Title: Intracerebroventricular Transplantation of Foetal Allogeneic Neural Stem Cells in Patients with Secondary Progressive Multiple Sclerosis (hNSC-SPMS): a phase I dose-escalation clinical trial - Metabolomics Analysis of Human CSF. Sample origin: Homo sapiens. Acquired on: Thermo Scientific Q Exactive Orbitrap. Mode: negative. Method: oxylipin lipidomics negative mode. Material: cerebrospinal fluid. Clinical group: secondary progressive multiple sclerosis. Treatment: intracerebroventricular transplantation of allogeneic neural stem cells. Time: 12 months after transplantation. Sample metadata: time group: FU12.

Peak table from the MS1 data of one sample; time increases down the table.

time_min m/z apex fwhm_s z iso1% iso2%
0.05 129.029 2.3e4 2 - - -
0.08 586.982 2.1e4 5 - - -
0.08 149.035 2.2e4 3 - - -
0.08 129.045 2.2e4 5 - - -
0.08 138.074 2.1e4 8 - - -
0.09 297.901 2.0e4 2 - - -
0.10 262.156 2.4e4 3 - - -
0.10 105.935 2.2e4 5 - - -
0.11 672.027 2.1e4 2 - - -
0.12 237.124 2.2e4 4 - - -
0.12 239.140 2.1e4 9 - - -
0.12 166.923 2.3e4 4 - - -
0.13 177.103 2.6e4 19 - - -
0.13 125.899 2.5e4 9 - - -
0.13 567.088 2.1e4 6 - - -
0.14 595.122 2.5e4 19 - - -
0.14 174.077 2.3e4 5 - - -
0.14 221.129 2.2e4 4 - - -
0.14 230.956 2.4e4 3 - - -
0.14 198.078 2.3e4 8 - - -
0.14 141.055 2.2e4 12 - - -
0.14 160.087 2.1e4 4 - - -
0.14 224.140 2.0e4 3 - - -
0.15 215.129 2.2e4 2 - - -
0.15 261.978 2.2e4 7 - - -
0.15 208.953 2.0e4 6 - - -
0.15 183.897 2.0e4 3 - - -
0.16 261.851 2.3e4 11 - - -
0.17 207.125 2.2e4 10 - - -
0.17 233.931 2.2e4 5 - - -
0.17 195.088 2.2e4 8 - - -
0.19 300.005 2.4e4 2 - - -
0.19 250.156 2.4e4 10 - - -
0.19 172.097 2.5e4 16 - - -
0.20 129.018 2.2e4 14 - - -
0.21 178.993 2.2e4 5 - - -
0.21 215.129 2.2e4 5 - - -
0.21 205.936 2.6e4 10 - - -
0.21 114.074 2.6e4 14 - - -
0.21 155.071 2.3e4 10 - - -
0.22 108.055 2.4e4 7 - - -
0.22 257.995 2.2e4 8 - - -
0.23 199.108 2.8e4 18 - - -
0.24 239.445 2.4e4 2 - - -
0.24 266.151 2.4e4 18 - - -
0.24 223.375 2.4e4 2 - - -
0.24 142.061 2.3e4 9 - - -
0.25 139.907 2.5e4 5 - - -
0.25 190.073 2.1e4 5 - - -
0.25 144.942 2.0e4 5 - - -
0.25 263.152 2.3e4 11 - - -
0.25 135.945 2.0e4 6 - - -
0.26 246.942 2.1e4 5 - - -
0.26 431.124 2.1e4 3 - - -
0.27 272.995 2.1e4 2 - - -
0.27 250.120 2.4e4 16 - - -
0.27 110.060 2.1e4 6 - - -
0.27 155.902 2.0e4 7 - - -
0.28 191.954 2.4e4 17 - - -
0.28 208.983 2.0e4 3 - - -
0.30 107.060 2.2e4 3 - - -
0.30 207.836 2.0e4 4 - - -
0.30 208.073 2.0e4 3 - - -
0.30 262.015 2.0e4 3 - - -
0.31 264.136 2.3e4 7 - - -
0.32 138.074 2.0e4 3 - - -
0.33 146.922 9.8e4 13 - - -
0.34 239.140 2.1e4 3 - - -
0.34 300.005 2.5e4 7 - - -
0.35 169.086 2.1e4 7 - - -
0.35 419.051 2.0e4 5 - - -
0.36 108.055 2.9e4 15 - - -
0.36 232.120 2.5e4 27 - - -
0.36 248.115 2.2e4 10 - - -
0.36 170.072 2.0e4 2 - - -
0.37 252.997 2.0e4 3 - - -
0.38 223.084 2.5e4 8 - - -
0.38 263.115 2.4e4 15 - - -
0.39 219.088 6.5e4 17 - - -
0.39 172.051 5.3e4 16 - - -
0.39 135.019 4.3e4 10 - - -
0.39 188.057 4.1e4 10 - - -
0.39 200.057 3.1e4 8 - - -
0.39 230.068 2.5e4 3 - - -
0.39 158.046 2.3e4 8 - - -
0.40 190.062 5.4e4 16 - - -
0.40 232.084 4.1e4 10 - - -
0.40 212.094 2.8e4 10 - - -
0.40 162.078 2.6e4 9 - - -
0.40 145.040 2.6e4 9 - - -
0.40 143.938 2.0e4 10 - - -
0.40 216.089 6.7e4 16 - - -
0.40 158.035 4.3e4 14 - - -
0.40 181.072 3.4e4 10 - - -
0.40 159.030 2.8e4 8 - - -
0.40 241.084 2.4e4 8 - - -
0.40 132.019 2.2e4 5 - - -
0.40 206.068 2.2e4 6 - - -
0.41 145.051 1.9e5 18 - - -
0.41 110.035 1.5e5 21 - - -
0.41 140.046 1.2e5 12 - - -
0.41 166.061 1.2e5 21 - - -
0.41 146.035 1.0e5 16 - - -
0.41 202.073 8.2e4 11 - - -
0.41 193.073 7.5e4 12 - - -
0.41 173.046 7.3e4 13 - - -
0.41 191.057 7.1e4 11 - - -
0.41 214.073 5.2e4 11 - - -
0.41 163.051 3.7e4 23 - - -
0.41 168.041 3.6e4 11 - - -
0.41 274.132 3.1e4 20 - - -
0.41 147.030 2.8e4 10 - - -
0.41 221.068 2.5e4 8 - - -
0.41 196.062 2.4e4 9 - - -
0.41 156.041 2.2e4 3 - - -
0.42 201.078 7.8e4 17 - - -
0.42 190.073 4.5e4 16 - - -
0.42 217.073 4.4e4 12 - - -
0.42 204.089 4.1e4 13 - - -
0.42 186.067 3.2e4 12 - - -
0.42 242.105 3.1e4 16 - - -
0.42 200.093 3.0e4 22 - - -
0.42 210.078 2.8e4 10 - - -
0.42 267.072 2.5e4 6 - - -
0.42 139.062 2.4e4 7 - - -
0.42 225.089 2.2e4 8 - - -
0.42 187.928 2.1e4 6 - - -
0.42 311.863 2.0e4 6 - - -
0.42 119.024 1.3e5 16 - - -
0.42 152.046 1.3e5 12 - - -
0.42 189.078 1.2e5 21 - - -
0.42 149.046 1.1e5 12 - - -
0.42 205.073 7.6e4 12 - - -
0.42 149.035 5.8e4 15 - - -
0.42 120.019 5.6e4 16 - - -
0.42 228.089 4.8e4 16 - - -
0.42 199.062 4.1e4 14 - - -
0.42 158.072 3.8e4 28 - - -
0.42 183.067 3.4e4 15 - - -
0.42 196.072 3.3e4 17 - - -
0.42 234.100 3.0e4 9 - - -
0.42 177.041 3.0e4 9 - - -
0.42 256.121 2.6e4 19 - - -
0.42 249.099 2.4e4 5 - - -
0.42 447.083 2.2e4 8 - - -
0.42 176.057 2.2e4 8 - - -
0.43 175.062 1.6e5 18 - - -
0.43 137.035 1.4e5 17 - - -
0.43 160.051 1.3e5 16 - - -
0.43 187.062 1.1e5 15 - - -
0.43 111.019 1.0e5 12 - - -
0.43 107.043 1.0e5 20 - - -
0.43 141.030 7.7e4 10 - - -
0.43 150.030 7.0e4 11 - - -
0.43 151.062 4.6e4 15 - - -
0.43 194.057 4.1e4 8 - - -
0.43 203.057 4.0e4 12 - - -
0.43 182.057 3.8e4 10 - - -
0.43 167.046 3.5e4 12 - - -
0.43 180.041 3.3e4 6 - - -
0.43 244.084 3.2e4 7 - - -
0.43 170.056 3.1e4 9 - - -
0.43 131.043 2.8e4 11 - - -
0.43 189.041 2.4e4 5 - - -
0.43 199.072 2.3e4 9 - - -
0.43 135.030 2.0e4 5 - - -
0.43 164.046 1.3e5 12 - - -
0.43 133.051 1.2e5 19 - - -
0.43 178.062 9.6e4 15 - - -
0.43 123.019 7.9e4 16 - - -
0.43 126.030 6.8e4 16 - - -
0.43 153.030 3.2e4 10 - - -
0.43 160.062 2.8e4 9 - - -
0.43 218.068 2.6e4 8 - - -
0.43 115.029 2.6e4 10 - - -
0.43 226.073 2.6e4 7 - - -
0.43 133.059 2.5e4 9 - - -
0.44 121.051 1.7e5 24 - - -
0.44 138.030 7.0e4 11 - - -
0.44 156.056 5.7e4 13 - - -
0.44 116.034 4.0e4 15 - - -
0.44 184.062 3.3e4 9 - - -
0.44 129.029 3.2e4 15 - - -
0.44 220.084 3.1e4 10 - - -
0.44 140.034 2.4e4 11 - - -
0.44 246.942 2.3e4 5 - - -
0.44 283.265 2.1e4 7 - - -
0.45 157.051 1.4e5 18 - - -
0.45 176.046 5.9e4 15 - - -
0.45 169.051 3.3e4 10 - - -
0.45 227.094 3.2e4 10 - - -
0.45 135.029 3.1e4 9 - - -
0.45 162.030 3.1e4 9 - - -
0.45 258.100 2.6e4 9 - - -
0.45 339.920 2.2e4 6 - - -
0.45 584.139 2.2e4 9 - - -
0.45 137.054 2.1e4 6 - - -
0.45 163.062 2.5e5 18 - - -
0.45 118.040 1.2e5 21 - - -
0.45 186.078 5.9e4 16 - - -
0.45 104.042 4.8e4 15 - - -
0.45 213.078 4.1e4 12 - - -
0.45 137.046 4.1e4 14 - - -
0.45 246.100 3.2e4 11 - - -
0.45 149.054 3.1e4 10 - - -
0.45 143.035 2.9e4 10 - - -
0.45 213.088 2.8e4 16 - - -
0.45 235.084 2.7e4 7 - - -
0.45 184.072 2.5e4 10 - - -
0.45 187.072 2.3e4 12 - - -
0.46 251.115 3.2e4 27 - - -
0.46 209.068 3.1e4 8 - - -
0.46 174.077 2.9e4 23 - - -
0.46 259.999 2.7e4 10 - - -
0.46 126.019 2.5e4 7 - - -
0.46 243.100 2.2e4 7 - - -
0.47 107.035 1.5e5 17 - - -
0.47 181.061 3.2e4 31 - - -
0.47 323.885 2.2e4 7 - - -
0.47 135.067 3.5e4 22 - - -
0.47 260.116 3.3e4 11 - - -
0.47 208.072 3.1e4 10 - - -
0.47 167.057 2.8e4 10 - - -
0.47 205.962 2.6e4 14 - - -
0.48 231.089 4.0e4 17 - - -
0.48 237.099 3.8e4 15 - - -
0.48 122.071 3.3e4 28 - - -
0.48 232.109 3.1e4 7 - - -
0.48 195.088 2.9e4 17 - - -
0.48 249.136 2.6e4 6 - - -
0.48 195.113 2.4e4 6 - - -
0.48 201.113 2.2e4 6 - - -
0.48 240.099 2.1e4 3 - - -
0.48 227.104 2.1e4 10 - - -
0.49 198.078 4.5e4 17 - - -
0.49 117.045 3.1e4 29 - - -
0.49 223.120 2.7e4 4 - - -
0.49 123.066 2.3e4 7 - - -
0.49 201.088 2.2e4 5 - - -
0.49 141.055 2.1e4 9 - - -
0.49 218.104 2.9e4 29 - - -
0.49 190.949 2.3e4 4 - - -
0.49 210.124 2.3e4 3 - - -
0.49 200.082 2.0e4 10 - - -
0.50 236.140 2.4e4 5 - - -
0.50 169.086 2.0e4 6 - - -
0.50 259.120 3.4e4 22 - - -
0.50 219.125 2.5e4 7 - - -
0.50 238.120 2.5e4 4 - - -
0.50 103.014 2.4e4 4 - - -
0.50 140.082 2.2e4 5 - - -
0.50 105.935 2.0e4 9 - - -
0.51 132.066 2.3e4 4 - - -
0.51 140.058 2.1e4 3 - - -
0.53 247.031 4.8e4 3 - - -
0.54 208.961 1.1e5 4 - - -
0.54 286.958 6.6e4 3 - - -
0.54 279.912 5.3e4 3 - - -
0.54 313.922 4.8e4 3 - - -
0.54 260.942 4.0e4 2 - - -
0.54 210.950 3.5e4 3 - - -
0.54 308.886 3.1e4 3 - - -
0.54 148.967 3.1e4 3 - - -
0.54 389.887 1.7e5 3 1 30 -
0.54 290.934 1.3e5 3 - - -
0.54 164.944 1.1e5 4 - - -
0.54 184.903 8.1e4 4 - - -
0.54 302.930 7.4e4 4 - - -
0.54 324.939 7.1e4 2 - - -
0.54 200.989 6.0e4 4 - - -
0.54 265.878 4.7e4 3 - - -
0.54 305.928 4.5e4 3 - - -
0.54 400.938 4.1e4 2 - - -
0.54 598.008 3.8e4 4 - - -
0.54 300.973 3.7e4 2 - - -
0.54 248.919 3.5e4 3 - - -
0.54 289.923 3.0e4 2 - - -
0.54 261.136 2.6e4 6 - - -
0.55 322.942 2.5e5 3 - - -
0.55 418.890 1.2e5 3 1 34 67
0.55 139.983 9.3e4 4 - - -
0.55 516.898 7.3e4 2 - - -
0.55 154.983 6.9e4 4 - - -
0.55 421.888 6.9e4 3 - - -
0.55 330.976 6.6e4 3 - - -
0.55 173.012 6.4e4 3 - - -
0.55 253.964 5.8e4 2 - - -
0.55 369.961 5.6e4 2 - - -
0.55 294.880 5.6e4 3 - - -
0.55 470.905 5.5e4 2 - - -
0.55 216.995 5.4e4 4 - - -
0.55 308.906 5.3e4 4 - - -
0.55 280.913 5.2e4 2 - - -
0.55 503.868 5.2e4 2 - - -
0.55 422.887 4.9e4 2 - - -
0.55 330.949 4.2e4 2 - - -
0.55 643.072 4.1e4 2 - - -
0.55 378.908 3.9e4 2 - - -
0.55 172.993 3.6e4 2 - - -
0.55 185.030 3.6e4 3 - - -
0.55 201.984 3.6e4 2 - - -
0.55 518.896 3.4e4 1 - - -
0.55 241.964 3.2e4 1 - - -
0.55 325.889 2.7e4 2 - - -
0.55 276.914 1.5e5 4 - - -
0.55 278.915 1.2e5 3 - - -
0.55 501.922 1.1e5 2 - - -
0.55 472.925 1.0e5 2 - - -
0.55 361.892 6.8e4 2 - - -
0.55 102.987 6.6e4 4 - - -
0.55 390.917 6.5e4 2 - - -
0.55 146.970 5.9e4 4 - - -
0.55 243.036 5.8e4 3 - - -
0.55 197.005 5.6e4 3 - - -
0.55 376.911 5.2e4 2 - - -
0.55 278.908 4.7e4 2 - - -
0.55 236.933 4.6e4 3 - - -
0.55 205.002 4.3e4 3 - - -
0.55 310.986 4.1e4 2 - - -
0.55 153.999 4.0e4 3 - - -
0.55 168.999 4.0e4 3 - - -
0.55 271.957 3.5e4 2 - - -
0.55 212.005 3.2e4 2 - - -
0.56 131.983 2.7e5 4 1 11 -
0.56 164.934 2.0e5 4 - - -
0.56 129.003 1.9e5 4 - - -
0.56 384.961 1.8e5 3 - - -
0.56 358.945 1.6e5 3 - - -
0.56 500.921 1.6e5 3 - - -
0.56 307.907 1.6e5 4 - - -
0.56 255.980 1.4e5 3 1 23 24
0.56 155.978 1.4e5 4 - - -
0.56 136.939 1.4e5 4 - - -
0.56 278.925 1.2e5 3 - - -
0.56 502.918 1.1e5 2 1 45 -
0.56 231.916 9.5e4 4 - - -
0.56 398.976 8.7e4 2 - - -
0.56 256.964 8.7e4 3 - - -
0.56 380.927 8.3e4 3 - - -
0.56 385.962 8.2e4 2 - - -
0.56 360.942 8.2e4 3 1 38 -
0.56 529.091 8.1e4 3 1 52 -
0.56 474.923 7.9e4 2 1 46 -
0.56 294.947 7.2e4 2 - - -
0.56 316.985 6.8e4 2 - - -
0.56 263.918 6.6e4 3 - - -
0.56 473.926 6.1e4 2 - - -
0.56 142.983 6.1e4 3 - - -
0.56 390.934 6.0e4 2 - - -
0.56 426.919 5.8e4 2 - - -
0.56 498.941 5.6e4 2 - - -
0.56 229.020 5.2e4 3 - - -
0.56 247.911 5.2e4 4 - - -
0.56 458.870 4.9e4 2 - - -
0.56 298.884 4.6e4 2 - - -
0.56 297.879 3.9e4 3 - - -
0.56 260.951 3.8e4 2 - - -
0.56 215.005 3.3e4 2 - - -
0.56 187.009 3.2e4 3 - - -
0.56 219.018 2.9e4 2 - - -
0.56 192.975 2.6e4 3 - - -
0.56 215.041 2.5e4 2 - - -
0.57 114.987 2.5e5 5 1 13 19
0.57 203.004 2.5e5 4 - - -
0.57 217.020 2.1e5 4 - - -
0.57 120.954 1.3e5 4 - - -
0.57 276.954 1.1e5 3 - - -
0.57 126.988 1.1e5 4 - - -
0.57 216.969 1.1e5 3 - - -
0.57 269.960 8.9e4 3 - - -
0.57 234.935 8.9e4 3 - - -
0.57 289.949 7.8e4 3 - - -
0.57 323.942 7.7e4 3 - - -
0.57 359.945 7.7e4 3 - - -
0.57 243.980 7.2e4 3 - - -
0.57 331.001 7.1e4 2 - - -
0.57 314.970 7.0e4 2 - - -
0.57 391.884 6.0e4 2 - - -
0.57 143.019 6.0e4 4 - - -
0.57 122.951 4.6e4 3 - - -
0.57 276.961 4.3e4 2 - - -
0.57 230.909 4.3e4 3 - - -
0.57 680.057 3.6e4 3 - - -
0.57 273.911 3.6e4 3 - - -
0.57 381.927 3.6e4 2 - - -
0.57 315.006 3.6e4 2 - - -
0.57 200.005 3.5e4 3 - - -
0.57 457.875 6.4e4 4 - - -
0.57 452.948 5.4e4 3 - - -
0.57 427.933 4.3e4 2 - - -
0.57 459.871 3.7e4 2 - - -
0.57 456.925 3.6e4 2 - - -
0.58 259.079 1.3e5 1 - - -
0.58 343.894 1.1e5 3 - - -
0.58 232.923 9.6e4 4 - - -
0.58 232.932 9.3e4 1 - - -
0.58 239.115 4.6e4 3 - - -
0.58 411.881 1.7e5 2 - - -
0.58 292.975 1.6e5 2 - - -
0.58 270.992 1.4e5 2 - - -
